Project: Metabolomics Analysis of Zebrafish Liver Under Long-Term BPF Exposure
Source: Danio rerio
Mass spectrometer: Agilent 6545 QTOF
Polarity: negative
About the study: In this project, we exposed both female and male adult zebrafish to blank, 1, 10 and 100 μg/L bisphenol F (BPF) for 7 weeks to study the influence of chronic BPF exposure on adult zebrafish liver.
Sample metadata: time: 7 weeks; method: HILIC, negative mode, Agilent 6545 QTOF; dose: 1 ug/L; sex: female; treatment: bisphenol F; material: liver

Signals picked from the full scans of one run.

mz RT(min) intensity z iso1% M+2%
319.0 6.52 1.3e3 - - -
131.0 6.55 4.2e3 - - -
487.2 6.57 3.3e3 - - -
473.2 6.58 2.3e3 1 21 -
337.1 6.58 1.8e3 - - -
129.0 6.60 7.5e2 - - -
89.0 6.60 6.0e2 - - -
101.0 6.60 6.0e2 - - -
466.1 6.60 5.5e2 - - -
341.1 6.62 3.0e3 - - -
179.1 6.62 1.9e3 - - -
173.0 6.62 1.5e3 - - -
496.2 6.62 1.1e3 - - -
404.1 6.62 5.3e2 - - -
664.1 6.63 2.3e3 1 19 -
683.2 6.63 1.0e3 - - -
221.1 6.63 8.4e2 - - -
286.1 6.63 8.1e2 - - -
143.0 6.63 5.7e2 - - -
161.0 6.65 6.5e3 1 7 -
191.0 6.65 1.8e3 - - -
533.1 6.65 7.3e2 - - -
488.2 6.65 6.7e2 - - -
377.1 6.65 6.1e2 - - -
551.1 6.65 5.0e2 - - -
87.0 6.65 4.9e2 - - -
104.0 6.67 2.7e3 - - -
446.2 6.67 2.4e3 1 14 -
209.0 6.67 7.6e2 - - -
342.1 6.67 5.0e2 - - -
324.1 6.72 2.6e3 1 14 -
236.0 6.72 1.6e3 - - -
173.0 6.72 1.4e3 - - -
688.2 6.72 1.3e3 - - -
250.0 6.72 6.1e2 - - -
346.1 6.73 1.1e4 1 11 -
205.0 6.73 1.4e3 - - -
266.9 6.73 6.0e2 - - -
453.1 6.75 2.7e3 1 15 -
436.1 6.75 7.4e2 - - -
458.0 6.75 6.2e2 - - -
531.1 6.75 5.1e2 - - -
223.0 6.77 2.4e3 - - -
189.0 6.77 1.3e3 - - -
282.9 6.77 9.1e2 - - -
653.1 6.77 8.3e2 - - -
565.1 6.77 7.3e2 - - -
111.0 6.78 1.5e4 - - -
79.0 6.78 7.8e3 - - -
91.0 6.78 1.7e3 - - -
418.1 6.80 1.6e3 - - -
306.1 6.82 6.4e4 1 8 3
613.2 6.82 1.0e3 - - -
174.1 6.83 2.9e3 - - -
152.5 6.83 5.1e2 - - -
131.1 6.86 1.5e3 - - -
128.0 6.86 6.3e2 - - -
662.1 6.88 5.3e3 1 20 -
540.1 6.88 1.5e3 - - -
214.1 6.88 1.2e3 - - -
102.1 6.88 1.1e3 - - -
146.0 6.90 1.8e4 1 5 -
488.2 6.90 3.3e3 1 19 -
267.1 6.91 3.2e3 - - -
281.0 6.93 2.6e3 - - -
268.1 6.95 2.3e3 - - -
225.1 6.95 7.3e2 - - -
174.0 6.96 9.5e3 1 6 -
194.9 6.98 5.7e2 - - -
132.0 7.03 3.5e4 1 4 -
88.0 7.03 1.7e3 - - -
115.0 7.05 5.3e2 - - -
168.0 7.08 8.2e2 - - -
244.1 7.10 3.0e4 1 5 1
97.0 7.10 2.5e4 - - -
182.1 7.10 7.4e3 1 5 -
79.0 7.10 3.8e3 - - -
228.1 7.10 2.4e3 - - -
123.0 7.10 2.1e3 - - -
167.0 7.10 1.5e3 - - -
548.2 7.10 8.6e2 - - -
280.0 7.10 7.4e2 - - -
427.1 7.10 6.8e2 - - -
134.0 7.10 5.2e2 - - -
365.1 7.10 4.8e2 - - -
96.0 7.11 2.5e3 - - -
168.0 7.11 9.0e2 - - -
124.0 7.11 8.6e2 - - -
152.0 7.11 5.9e2 - - -
117.0 7.13 3.1e3 - - -
103.0 7.15 7.5e2 - - -
154.1 7.16 1.0e3 - - -
171.0 7.20 3.9e3 - - -
129.0 7.21 5.7e2 - - -
147.0 7.23 4.5e3 1 8 -
558.1 7.25 1.9e3 - - -
229.0 7.25 4.9e2 - - -
145.0 7.26 3.9e3 - - -
323.0 7.26 2.8e3 1 13 -
101.0 7.26 1.2e3 - - -
